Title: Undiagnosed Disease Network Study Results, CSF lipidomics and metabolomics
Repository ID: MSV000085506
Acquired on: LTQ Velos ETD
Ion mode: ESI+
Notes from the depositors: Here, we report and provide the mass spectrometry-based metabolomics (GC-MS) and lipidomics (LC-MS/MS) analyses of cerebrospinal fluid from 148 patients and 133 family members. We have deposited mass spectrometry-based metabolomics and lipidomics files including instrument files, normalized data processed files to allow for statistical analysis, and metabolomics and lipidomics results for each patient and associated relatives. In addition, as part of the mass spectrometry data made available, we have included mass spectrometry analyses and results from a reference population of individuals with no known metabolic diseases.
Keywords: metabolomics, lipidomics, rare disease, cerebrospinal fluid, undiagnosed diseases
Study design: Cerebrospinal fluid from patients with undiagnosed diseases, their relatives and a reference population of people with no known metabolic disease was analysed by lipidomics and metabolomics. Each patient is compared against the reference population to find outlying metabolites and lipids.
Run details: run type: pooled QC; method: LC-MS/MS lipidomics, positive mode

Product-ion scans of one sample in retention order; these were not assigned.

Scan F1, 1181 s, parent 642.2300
strong (>30%): 237.071 239.071 238.071
medium (5-30%): 373.081 311.108 313.096 371.113 372.126 461.127 312.119
weak (<5%): 535.048 387.173 521.123 357.182 207.035 385.264

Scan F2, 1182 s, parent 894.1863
strong (>30%): 877.195 845.141 876.421 861.154
medium (5-30%): 787.086 757.077 771.065 834.671 859.113 683.212 833.686
weak (<5%): 808.588 860.194 837.522 492.423 809.540

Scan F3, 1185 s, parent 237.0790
strong (>30%): 104.119 219.251
medium (5-30%): 218.152 105.123 171.111 135.142 179.196 146.062 180.192 177.162
weak (<5%): 113.069 172.170 196.031 232.950 181.203 207.042 121.105 173.141 189.095 151.191 137.095 139.066

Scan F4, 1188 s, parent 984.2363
strong (>30%): 400.985 355.071 475.004 281.051 149.045 341.018 221.085 415.037 460.952 359.029 147.066
medium (5-30%): 285.010 299.062 418.996 223.064 266.998 225.044 534.970 489.055 326.966 344.977 207.032

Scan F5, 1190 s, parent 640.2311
strong (>30%): 237.060
medium (5-30%): 311.014 371.057 385.054
weak (<5%): 459.214 519.091

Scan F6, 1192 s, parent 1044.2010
strong (>30%): 1009.087 937.241 959.595 1026.799 984.794 1008.078 983.603 986.075 993.134 1025.636 958.796 986.775 928.589 806.760
medium (5-30%): 1027.846 1013.945 954.432 790.495 920.947 969.844 982.560 995.032

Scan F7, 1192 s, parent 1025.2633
strong (>30%): 940.608 1007.921 967.778 966.554 941.457
medium (5-30%): 942.138 790.661 988.442 989.971 1009.874 910.670 1008.679 981.847 965.403 990.849 968.925 983.575 908.666 937.925 880.659 909.859 826.615

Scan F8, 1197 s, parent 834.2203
strong (>30%): 184.074
medium (5-30%): 146.982 650.521 628.540 651.524
weak (<5%): 649.485 774.528

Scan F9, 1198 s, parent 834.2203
strong (>30%): 774.563 817.104 775.544
medium (5-30%): 650.657 184.112 773.701 727.209 785.037 651.595 815.637 711.187
weak (<5%): 817.880 801.285 799.293 749.072 746.179

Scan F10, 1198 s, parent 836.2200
strong (>30%): 184.074

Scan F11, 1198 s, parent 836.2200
strong (>30%): 819.184
medium (5-30%): 818.289 184.124 776.686 729.160 777.810 787.226 713.123 775.797
weak (<5%): 803.175

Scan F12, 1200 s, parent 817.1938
strong (>30%): 757.474 710.993 758.562 726.953 785.070
medium (5-30%): 696.975 799.179 622.952 801.101 221.080
weak (<5%): 609.024 489.025 798.533

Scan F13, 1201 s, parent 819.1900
strong (>30%): 713.096 729.198 787.123 801.129
medium (5-30%): 728.523 699.082 759.621 712.302 625.042 638.707 760.702 711.347 639.644 698.293 624.108 803.261
weak (<5%): 727.165 758.761 623.090 802.557 537.006 221.093

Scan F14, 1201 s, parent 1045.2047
strong (>30%): 1011.192 995.179
medium (5-30%): 1010.257 994.502 1028.668 961.782 960.772 1012.031 907.247 1029.295 986.498
weak (<5%): 816.635 939.281 921.085 1008.618 938.249

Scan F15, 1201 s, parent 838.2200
strong (>30%): 821.111
medium (5-30%): 731.180 791.670 819.880 805.248 803.281 715.315
weak (<5%): 761.541 753.689 789.186 780.633

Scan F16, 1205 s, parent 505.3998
strong (>30%): 496.945 487.318 488.344
medium (5-30%): 447.175 445.165 420.912 280.979 283.095 491.788 343.043 385.163 477.386 469.305 449.194 416.809 475.439 251.133 263.330 421.785 198.237
weak (<5%): 376.378 371.031

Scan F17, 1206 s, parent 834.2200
strong (>30%): 774.566 184.044 817.055 775.589
medium (5-30%): 773.574 650.537 727.017 785.124 478.402 711.178 577.426 801.304 697.133 578.297 479.342
weak (<5%): 651.579 576.388

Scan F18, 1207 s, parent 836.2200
strong (>30%): 184.079 579.279 478.370
medium (5-30%): 819.288 580.307 818.561 479.364 185.017 729.159 803.092 776.637 787.279 713.216 775.569 186.126
weak (<5%): 772.742 773.601 698.894 801.303 817.212 777.463 419.128

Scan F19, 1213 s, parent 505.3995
strong (>30%): 447.288 446.277 265.030 172.067 306.700

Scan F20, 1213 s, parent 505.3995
strong (>30%): 487.485 496.858 447.312 488.429 446.385
medium (5-30%): 445.338 497.603 281.297 469.010 492.020 411.243 385.337 417.937 283.278 301.284 462.450 265.107 464.444 407.325 459.513 243.257 478.430

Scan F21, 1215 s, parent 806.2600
strong (>30%): 237.080
medium (5-30%): 238.080 239.076 311.099
weak (<5%): 163.061

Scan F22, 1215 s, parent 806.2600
strong (>30%): 757.216
medium (5-30%): 237.107 756.327
weak (<5%): 239.064 238.047

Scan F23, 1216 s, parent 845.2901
strong (>30%): 785.010 504.393 815.240 760.748 786.507 782.714 812.948 479.241
medium (5-30%): 532.559 759.620 588.333 832.703 823.271 818.842 478.366 750.184 551.632 830.792 646.664 802.968 453.330 826.837

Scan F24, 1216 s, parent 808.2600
strong (>30%): 237.079 239.076 238.080
medium (5-30%): 240.077 241.072 313.096
weak (<5%): 311.099 163.061 312.099

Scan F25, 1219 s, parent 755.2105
strong (>30%): 695.559 237.055
medium (5-30%): 533.122 696.622 311.100 694.663
weak (<5%): 207.037

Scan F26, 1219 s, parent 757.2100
strong (>30%): 237.048 697.491 535.108 239.046 238.063
medium (5-30%): 698.498 311.054 534.126 533.046 313.134 207.015 573.595 312.021
weak (<5%): 574.558 696.499 504.389 163.021

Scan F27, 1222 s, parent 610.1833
strong (>30%): 355.071 221.085
medium (5-30%): 281.052 285.010 400.986 267.000 149.045 299.063 415.038 239.096 147.066
weak (<5%): 418.996 326.967 344.978

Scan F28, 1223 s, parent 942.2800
strong (>30%): 357.068 237.080 355.071 343.016 356.072 341.016 283.048 239.075 238.081 281.051 361.024 149.045
medium (5-30%): 358.070 285.008 359.058 266.999 342.015 308.229 436.967 750.027 751.425 158.892

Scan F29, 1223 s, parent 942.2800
strong (>30%): 893.203 431.058 892.551 907.203
medium (5-30%): 430.037 429.178 357.050 432.067 433.059 355.030 356.051 447.074 373.071 891.555 359.142 521.188 372.176 343.046 655.099 505.119 358.081 507.174

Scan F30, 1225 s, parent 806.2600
strong (>30%): 237.079
medium (5-30%): 238.080 239.076 311.099
weak (<5%): 163.060

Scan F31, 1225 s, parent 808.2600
strong (>30%): 237.079 239.076 238.080
medium (5-30%): 240.077 241.073 313.094
weak (<5%): 311.097

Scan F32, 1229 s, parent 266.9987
strong (>30%): 250.951
medium (5-30%): 141.162 249.207 177.213 252.997 258.992 190.991 254.132

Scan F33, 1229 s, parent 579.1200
strong (>30%): 417.088 357.154 491.094 221.161 223.164 356.340 355.129 301.173 281.076
medium (5-30%): 283.094 222.151 282.072 416.087 489.335 519.466 415.123 503.418 238.980 477.218 520.437 299.057 563.411

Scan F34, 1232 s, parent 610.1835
strong (>30%): 355.071 221.085
medium (5-30%): 281.051 285.010 400.985 266.999 149.045 299.062 415.037 239.095 147.066
weak (<5%): 418.996 326.966

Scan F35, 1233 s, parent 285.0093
strong (>30%): 143.833 184.072 283.071 101.935

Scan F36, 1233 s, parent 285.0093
strong (>30%): 269.009
medium (5-30%): 267.270 161.032 97.109 225.174
weak (<5%): 197.222 144.915 266.084 164.130

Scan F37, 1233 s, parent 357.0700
strong (>30%): 357.068 287.007 268.997
medium (5-30%): 286.010 268.000 267.000 285.011
weak (<5%): 341.038

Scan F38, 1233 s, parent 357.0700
strong (>30%): 268.973
medium (5-30%): 267.930 266.902 287.039 269.928 286.097 340.167 341.077 285.062 271.060

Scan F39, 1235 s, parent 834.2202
strong (>30%): 650.521 146.982
medium (5-30%): 628.539 774.514 649.516 651.526
weak (<5%): 341.306 342.309 490.240

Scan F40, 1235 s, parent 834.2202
strong (>30%): 774.477 775.421
medium (5-30%): 650.482 773.647
weak (<5%): 651.478 817.052

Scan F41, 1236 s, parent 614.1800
strong (>30%): 357.054 359.065 358.072 356.091
medium (5-30%): 355.079 581.112 283.045 597.227 373.130
weak (<5%): 221.059 223.093 374.295 375.156

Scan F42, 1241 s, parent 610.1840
strong (>30%): 355.071 221.085
medium (5-30%): 281.052 285.010 400.986 267.000 149.045 415.038 299.062 239.095 147.066
weak (<5%): 326.966

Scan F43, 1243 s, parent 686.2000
strong (>30%): 669.107 653.142
medium (5-30%): 652.455
weak (<5%): 667.763

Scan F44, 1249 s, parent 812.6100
strong (>30%): 184.044
medium (5-30%): 753.586 185.034 752.530
weak (<5%): 186.029

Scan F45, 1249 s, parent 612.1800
strong (>30%): 357.069 355.071 221.085 356.072
medium (5-30%): 281.052 149.045 402.984 285.010 283.049 223.081 267.000 287.007 268.997 417.036 299.063 282.052 147.066 301.059 222.085 239.096 286.011 267.999

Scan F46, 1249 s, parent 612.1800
strong (>30%): 357.045 355.045 356.076
medium (5-30%): 579.056 595.210 373.125
weak (<5%): 283.065 371.105 281.040 221.120 556.247

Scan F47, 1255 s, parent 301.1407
strong (>30%): 240.237 283.202
medium (5-30%): 245.117 242.215 241.043 216.982 227.109 243.254 170.951
weak (<5%): 213.022 133.033

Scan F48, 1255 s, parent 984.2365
strong (>30%): 949.108 933.137
medium (5-30%): 877.154 787.067 845.067 876.459 866.677 771.036 947.715 808.638
weak (<5%): 859.241 861.086 932.263 868.555 949.747 927.495 926.539

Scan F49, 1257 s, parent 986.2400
strong (>30%): 951.065 935.151 879.129
medium (5-30%): 878.445 789.016 847.095 862.968 773.094 934.465 969.255
weak (<5%): 949.734 861.012 798.573 787.723 968.457 808.637

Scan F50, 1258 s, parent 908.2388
strong (>30%): 355.071 281.052 341.018
medium (5-30%): 285.010 267.000 359.029 299.062 223.064 225.044 429.089 149.045 207.033
weak (<5%): 147.066

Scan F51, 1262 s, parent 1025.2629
strong (>30%): 940.555 966.380 939.778 1007.566 1008.941 909.602 965.185 964.485 942.442 967.393 937.000 989.616 908.652 886.777
medium (5-30%): 985.636 988.772 802.992 981.467 938.040 943.450 808.578 798.635

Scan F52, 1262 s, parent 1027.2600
strong (>30%): 942.670 1008.981 941.542 966.890 968.693 1009.810 893.806 965.613 969.657 991.790 909.382 885.842 770.997 997.831 987.628
medium (5-30%): 810.782 911.465 945.458 990.617 865.082 808.753 857.247

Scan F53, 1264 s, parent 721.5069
strong (>30%): 184.104 685.633 689.753 704.680 283.282 574.658 663.715 533.762 620.294 677.400 585.166
medium (5-30%): 620.931 682.868 299.211 703.649 463.901 492.424 269.318 603.226 691.452 255.154 674.488

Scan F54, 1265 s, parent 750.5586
strong (>30%): 184.074
medium (5-30%): 185.077 186.078
weak (<5%): 495.245

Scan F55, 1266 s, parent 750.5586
strong (>30%): 184.035
medium (5-30%): 663.472 185.112 626.596 625.690 691.538 449.466 664.528 665.511 186.123 733.605
weak (<5%): 715.735 311.301 652.673 734.562 470.537 718.270

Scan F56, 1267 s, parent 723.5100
strong (>30%): 664.470 663.468
medium (5-30%): 705.570 706.568 599.464 665.434

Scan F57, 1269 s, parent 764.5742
strong (>30%): 102.128

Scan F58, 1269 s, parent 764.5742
strong (>30%): 746.499 747.551 663.432 706.228 679.366 721.974 184.118
medium (5-30%): 378.330 704.521 583.344 748.536 707.406 680.211 708.595 522.431 482.151 720.673 690.966 716.639 644.014 521.515 387.302

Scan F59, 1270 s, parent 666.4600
strong (>30%): 498.276 497.273 554.339 553.336 496.270 610.402
medium (5-30%): 552.332 441.210 442.211 609.400 440.208
weak (<5%): 495.262 304.224

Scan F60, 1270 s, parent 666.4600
strong (>30%): 610.403 609.562
medium (5-30%): 554.341 553.346
weak (<5%): 608.597

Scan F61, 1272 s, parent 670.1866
strong (>30%): 341.019 355.071 359.029 221.085 429.089
medium (5-30%): 149.045 225.044 281.052 400.986 285.010 207.033 267.000 147.066 299.063 239.095 475.005

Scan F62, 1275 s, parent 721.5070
strong (>30%): 184.035
medium (5-30%): 663.472 661.646 185.215 703.872 537.649 255.206
weak (<5%): 635.981 519.348 684.746 705.391 465.384 509.110 659.716 241.187 480.363

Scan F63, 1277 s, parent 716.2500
strong (>30%): 237.080 239.077
medium (5-30%): 238.080
weak (<5%): 311.099 221.085
